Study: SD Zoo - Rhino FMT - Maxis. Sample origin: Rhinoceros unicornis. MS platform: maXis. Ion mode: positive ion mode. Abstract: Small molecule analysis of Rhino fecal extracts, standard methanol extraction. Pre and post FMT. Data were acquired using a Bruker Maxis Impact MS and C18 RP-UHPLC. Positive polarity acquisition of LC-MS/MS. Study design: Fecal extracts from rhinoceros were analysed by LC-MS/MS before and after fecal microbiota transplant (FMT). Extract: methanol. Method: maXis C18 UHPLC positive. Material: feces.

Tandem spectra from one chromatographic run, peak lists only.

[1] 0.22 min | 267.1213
126.9740;16
154.9689;20
162.9944;37
164.9921;17
172.9786;23
182.9630;39
184.9612;19
190.9897;55
191.9901;16
192.9868;23
200.9724;44
218.9835;100
219.9846;32
220.9815;37

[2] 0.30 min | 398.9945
136.9307;15
154.9429;8
180.9748;58
181.9789;12
182.9678;10
196.9549;7
198.9858;100
200.9862;11
214.9607;11
216.9960;30
217.0710;7
218.9991;9
240.9978;29
242.9887;7

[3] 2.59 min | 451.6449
97.0291;11
130.0508;6
168.0648;5
177.0770;5
204.0888;100
205.0899;12
242.0625;4

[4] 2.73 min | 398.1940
131.0025;6
148.0786;7
180.0723;7
215.0616;6
230.0862;6
251.0716;6
316.1624;10
317.1623;10
325.1761;6
334.1777;26
337.1729;7
352.1865;100
353.1862;20
398.1916;34

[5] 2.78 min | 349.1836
107.0478;7
118.0864;19
160.0387;9
178.0493;9
180.1369;8
221.1119;6
254.0841;9
265.0809;6
273.0858;7
313.1204;6
315.0922;7
331.1304;7
333.1110;8
349.1828;100

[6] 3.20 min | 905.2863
281.1426;3
633.1947;3
905.2856;100

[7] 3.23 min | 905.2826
169.0497;4
547.1894;4
903.1685;4
903.2744;32
905.2830;100

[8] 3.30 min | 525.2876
163.0420;3
265.1102;7
279.1187;5
281.1314;10
283.1199;6
284.1187;3
299.1106;4
301.1331;8
317.1272;9
319.1408;7
508.2545;3
509.2784;5
523.2827;3
525.2872;100

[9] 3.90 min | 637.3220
287.1390;28
305.1478;42
306.1530;10
321.1473;7
333.0641;26
334.0678;7
343.1681;35
344.1733;100
345.1785;26
469.2581;20
512.2372;18
633.8411;10
634.3412;9
637.3202;38

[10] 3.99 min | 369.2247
107.0870;11
161.0938;7
196.1310;7
211.0968;5
225.0908;6
241.0732;6
252.0678;6
254.1023;7
254.1403;5
259.0838;7
277.0947;11
311.1067;5
367.2115;100
369.2242;31

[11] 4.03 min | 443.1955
112.0765;6
160.0962;13
223.0648;9
241.0754;50
242.0793;6
258.1655;5
259.0857;82
260.0882;6
277.0958;100
278.1035;8
295.1031;7
302.1978;10
441.2523;5
443.1985;6

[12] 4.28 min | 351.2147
81.0714;9
106.0669;7
107.0865;6
109.1023;9
134.9978;6
135.0796;9
149.0953;6
223.0924;6
235.0934;7
291.1584;6
293.1392;8
311.1151;7
349.1988;16
351.2135;100

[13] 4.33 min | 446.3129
101.0599;6
130.0863;7
133.1001;8
136.0621;40
137.0509;9
137.0947;7
139.1084;7
142.0868;54
160.0965;100
161.1009;11
260.1857;9
314.1916;10
332.2093;27
411.3005;6

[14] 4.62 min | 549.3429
137.0601;7
299.1765;40
300.1842;100
301.1883;22
424.2595;10
425.2671;19
547.3192;4
549.3411;25

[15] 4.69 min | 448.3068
137.0480;5
152.0542;5
153.0917;4
161.0940;6
193.0482;4
229.1339;7
289.1569;16
325.1147;4
380.1932;8
390.1765;6
445.2661;6
446.2479;9
446.2854;3
448.3057;100

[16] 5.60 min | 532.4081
123.0423;21
123.0809;9
137.0553;10
165.0519;6
179.0698;7
193.0827;8
197.0782;14
209.0826;10
211.0946;15
237.1111;8
267.1162;8
295.1517;6
530.3544;9
532.4100;100

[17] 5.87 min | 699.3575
123.0401;7
195.0980;4
209.0830;4
235.1280;3
237.1091;4
279.1938;3
383.1677;4
385.1907;3
408.9365;3
437.1930;6
438.1960;3
537.3025;10
590.9692;3
699.3564;100

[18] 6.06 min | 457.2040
123.0424;17
177.1644;16
181.0831;11
281.1793;12
285.2434;15
295.1945;18
299.1906;26
313.2056;17
317.2005;35
359.1573;15
377.1683;50
395.1776;100
396.1824;14
413.1877;45

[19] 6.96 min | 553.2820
123.0433;10
137.0574;8
142.1227;8
177.0921;7
179.0692;7
180.0781;7
195.0971;13
253.1059;8
495.2832;6
509.2424;8
523.2783;12
551.2657;37
551.3556;18
553.2804;100

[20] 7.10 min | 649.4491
123.0425;9
171.1041;4
191.0685;4
235.1321;7
239.1313;4
251.1215;4
255.1239;6
269.1382;6
271.1122;4
345.1499;4
377.1935;4
532.2709;4
647.4390;12
649.4526;100

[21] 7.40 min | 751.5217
123.0399;6
181.0838;6
223.0958;3
351.1801;3
438.1949;3
749.4359;3
751.5167;100

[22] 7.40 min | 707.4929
95.0865;2
123.0407;4
223.0945;2
237.1106;2
239.1301;2
293.1169;2
295.1573;2
311.1490;2
329.1550;2
367.1663;3
417.1902;2
647.3759;2
707.4928;100

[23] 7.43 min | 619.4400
269.9377;5
289.9458;4
331.9554;5
351.9612;5
393.9738;12
413.9765;9
415.9733;9
455.9863;12
475.9957;17
477.9896;23
540.0074;68
541.0131;8
558.0201;21
619.4390;100

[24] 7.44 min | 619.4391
289.9432;3
331.9536;7
351.9600;4
393.9712;13
413.9788;8
415.9725;6
455.9879;8
457.9809;3
475.9914;8
477.9910;21
540.0065;49
541.0092;6
558.0187;21
619.4393;100

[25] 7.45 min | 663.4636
163.0765;2
195.0996;3
211.0975;2
311.1454;3
333.2063;3
660.4262;3
661.4373;2
663.4674;100

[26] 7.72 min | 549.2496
123.0433;4
237.1135;5
269.1383;5
421.2413;7
422.2517;5
433.2026;6
447.2289;5
478.2394;13
493.2625;10
494.2632;4
521.2600;34
522.2584;16
546.3929;5
549.2510;100

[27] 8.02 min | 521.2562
123.0407;4
137.0574;2
153.0541;2
195.0961;4
237.1112;2
249.1072;2
251.1255;4
255.1225;2
335.1744;3
449.2657;6
462.2411;8
493.2625;4
519.2616;5
521.2548;100

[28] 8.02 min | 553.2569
109.1026;3
123.0406;7
164.0821;4
177.0893;5
179.0666;6
181.0853;6
193.0857;7
251.1265;6
295.1478;5
323.1494;4
419.1827;11
551.2649;12
551.3323;4
553.2573;100

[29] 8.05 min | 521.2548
123.0454;6
181.0848;7
197.0784;8
209.0756;6
211.0932;9
223.0926;6
235.1304;5
237.1122;9
249.1103;5
407.2050;5
462.2419;5
519.2610;33
519.3664;8
521.2564;100

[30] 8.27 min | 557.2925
123.0407;57
137.0571;49
181.0832;67
193.0837;46
195.0964;39
235.1317;38
237.1098;100
255.1169;37
285.0096;40
299.0605;50
301.2132;42
309.1298;39
311.1450;37
355.0701;45

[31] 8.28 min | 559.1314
123.0446;8
137.0580;4
165.0529;4
181.0841;9
193.0831;6
195.1003;5
197.0796;7
211.0952;5
237.1104;13
238.1187;4
255.1159;4
301.2101;6
325.1607;4
559.1298;100

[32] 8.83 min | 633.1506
123.0411;18
125.0931;6
137.0595;12
183.0636;6
197.0809;7
209.0803;10
211.0960;9
237.1094;21
251.1234;9
255.1227;15
329.1560;7
631.3199;8
631.4466;10
633.1505;100

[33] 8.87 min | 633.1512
123.0429;6
137.0607;6
179.1060;4
181.0844;5
193.0841;3
195.1013;7
197.0779;4
211.0922;3
223.0667;3
237.1103;3
295.1538;3
357.0701;4
360.0260;3
633.1508;100

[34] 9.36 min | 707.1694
123.0422;8
137.0576;3
181.0823;4
195.0992;3
197.0788;3
200.9514;5
223.0939;5
237.1114;8
255.1232;5
329.1595;5
365.1611;3
705.3859;3
705.4973;4
707.1707;100

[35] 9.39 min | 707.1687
123.0420;8
137.0591;14
181.0848;6
197.0781;9
209.0814;7
211.0924;6
237.1136;9
255.1215;11
295.1551;7
341.1517;6
353.1960;6
367.1710;7
705.3760;8
707.1675;100

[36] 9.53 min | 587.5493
123.0415;20
137.0595;6
181.0841;11
195.0971;10
197.0796;7
211.0959;6
237.1090;13
253.1026;7
255.1200;9
267.1219;6
295.1545;7
311.1487;7
329.1554;11
587.5482;100

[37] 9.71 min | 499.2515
123.0417;71
137.0581;38
179.0702;26
179.1061;22
181.0840;36
193.0835;24
195.1007;24
197.0780;39
209.0776;29
223.0949;27
235.1307;28
237.1093;100
295.1515;41
309.1691;22

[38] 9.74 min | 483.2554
123.0421;51
137.0561;21
179.0692;20
181.0842;38
193.0816;19
195.0986;42
209.0807;27
223.0946;29
235.1311;26
237.1120;100
251.1261;27
295.1526;42
351.1772;21
483.2586;22

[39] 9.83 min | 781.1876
123.0425;12
137.0580;9
181.0845;9
193.0811;6
197.0802;9
209.0811;6
216.9216;5
237.1127;7
255.1200;6
293.1337;6
357.0737;6
369.1866;6
381.1898;7
781.1871;100

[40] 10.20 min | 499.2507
123.0421;94
137.0580;33
179.0682;50
181.0847;69
193.0851;35
195.0991;37
197.0774;31
209.0782;35
235.1319;44
237.1099;100
251.1255;48
295.1541;66
309.1697;37
497.2698;36

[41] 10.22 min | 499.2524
123.0422;74
137.0608;29
177.0871;32
179.0689;44
179.1057;28
181.0849;49
195.1007;32
197.0805;24
237.1102;100
251.1248;45
255.1211;34
295.1519;43
309.1673;40
311.1456;23

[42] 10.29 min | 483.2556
123.0418;65
137.0559;28
179.0688;33
181.0832;49
195.0990;25
209.0783;24
223.0944;26
235.1280;30
237.1095;100
251.1274;28
295.1511;45
353.1942;27
481.2648;24
483.2531;33

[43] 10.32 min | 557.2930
123.0414;86
181.0834;49
193.0837;35
195.0973;41
209.0797;41
223.0921;39
235.1318;30
237.1099;100
239.1249;36
251.1263;31
267.1205;30
295.1529;63
311.1458;35
557.2894;47

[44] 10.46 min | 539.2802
123.0420;67
137.0581;44
179.0677;39
181.0837;41
193.0850;45
195.0988;60
197.0788;32
235.1299;30
237.1100;100
251.1274;37
282.2781;34
295.1523;62
537.2737;38
539.2775;34

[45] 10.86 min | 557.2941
123.0420;100
137.0568;41
179.0682;31
181.0837;80
193.0828;37
195.0982;56
209.0780;35
237.1101;66
251.1263;33
253.1056;31
295.1522;72
311.1456;48
555.2819;29
557.2902;34

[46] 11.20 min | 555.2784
123.0423;85
137.0570;34
158.9641;29
179.0672;41
181.0843;71
195.1003;59
209.0794;41
226.9504;28
235.1319;27
237.1103;100
251.1261;35
293.1341;29
295.1526;35
311.1483;26

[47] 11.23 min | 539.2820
123.0419;13
179.0677;7
181.0826;7
193.0844;7
195.0977;9
235.1315;7
237.1099;14
281.2961;14
282.2802;100
283.2820;20
295.1531;14
299.3063;17
300.3105;6
539.2825;6

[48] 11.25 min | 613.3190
123.0414;76
137.0571;66
181.0827;65
195.1001;48
197.0788;41
209.0790;36
237.1100;100
251.1264;39
255.1236;36
295.1537;52
309.1651;38
311.1439;70
313.1614;39
329.1576;40

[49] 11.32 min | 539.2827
123.0422;12
181.0852;7
193.0827;6
195.1011;8
235.1310;8
237.1102;17
251.1249;8
281.2961;15
282.2799;100
283.2820;21
295.1511;14
299.3055;14
537.2559;5
539.2788;7

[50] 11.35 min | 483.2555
123.0418;61
137.0572;23
179.0689;28
181.0840;41
193.0847;28
195.0998;48
209.0807;16
235.1314;29
237.1096;100
295.1517;43
311.1476;17
351.1794;20
481.2689;20
483.2554;34

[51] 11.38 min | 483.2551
123.0425;92
177.0886;34
179.0670;45
181.0836;62
193.0851;42
195.0993;74
223.0939;38
235.1295;38
237.1101;100
251.1250;40
295.1516;90
351.1771;28
481.2404;30
483.2563;44

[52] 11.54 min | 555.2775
123.0422;76
137.0574;42
158.9637;42
179.0681;33
181.0839;68
193.0837;29
195.0999;54
197.0786;41
223.0945;36
226.9508;39
235.1299;29
237.1101;100
251.1271;47
295.1517;74

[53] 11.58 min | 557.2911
123.0412;100
137.0589;37
158.9655;38
179.0675;45
181.0839;87
193.0830;37
195.0987;64
211.0939;32
237.1083;98
251.1259;33
255.1203;35
295.1519;70
309.1654;32
311.1446;43

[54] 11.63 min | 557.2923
123.0423;100
158.9644;28
179.0681;25
181.0852;63
193.0851;40
195.0998;54
197.0788;40
226.9503;25
237.1088;92
251.1278;33
253.1032;26
295.1540;43
311.1489;32
557.2952;28

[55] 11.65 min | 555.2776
123.0422;100
137.0575;35
181.0844;66
195.0988;41
197.0795;32
209.0796;24
223.0948;25
235.1288;30
237.1095;65
251.1263;47
255.1216;33
295.1517;49
311.1476;34
553.2905;25

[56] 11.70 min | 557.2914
123.0415;93
137.0572;55
179.0673;35
181.0841;95
193.0824;39
195.0996;67
197.0776;49
223.0955;39
237.1097;100
251.1249;43
295.1515;61
311.1468;38
555.2726;36
557.2903;36

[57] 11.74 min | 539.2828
123.0424;85
179.0690;44
181.0840;71
193.0850;39
195.0977;42
197.0780;37
223.0931;40
237.1096;100
251.1248;50
282.2789;38
295.1520;81
351.1782;35
537.2944;37
539.2823;42

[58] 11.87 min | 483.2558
123.0427;65
137.0573;31
177.0882;27
179.0679;49
181.0845;68
195.0993;51
223.0941;36
235.1297;39
237.1091;100
251.1265;35
295.1537;68
311.1463;28
353.1942;30
483.2538;31

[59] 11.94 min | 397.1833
123.0425;65
179.1027;19
181.0841;29
183.0633;18
191.0295;30
193.0833;18
195.0987;20
207.0977;25
209.0793;100
223.0929;42
237.1097;55
267.1210;20
395.1630;19
397.1852;25

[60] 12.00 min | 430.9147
90.9771;100
123.0417;26
137.0575;9
158.9635;84
191.0646;6
207.1006;11
209.0816;8
211.0944;8
223.0955;9
226.9514;33
237.1130;7
429.2157;12
429.2590;10
429.3235;11

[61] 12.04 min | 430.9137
90.9776;70
123.0405;43
137.0580;11
158.9645;100
179.0677;10
197.0799;12
209.0802;10
211.0974;13
223.0927;10
226.9514;35
237.1071;15
255.1239;11
295.1175;15
429.3230;14
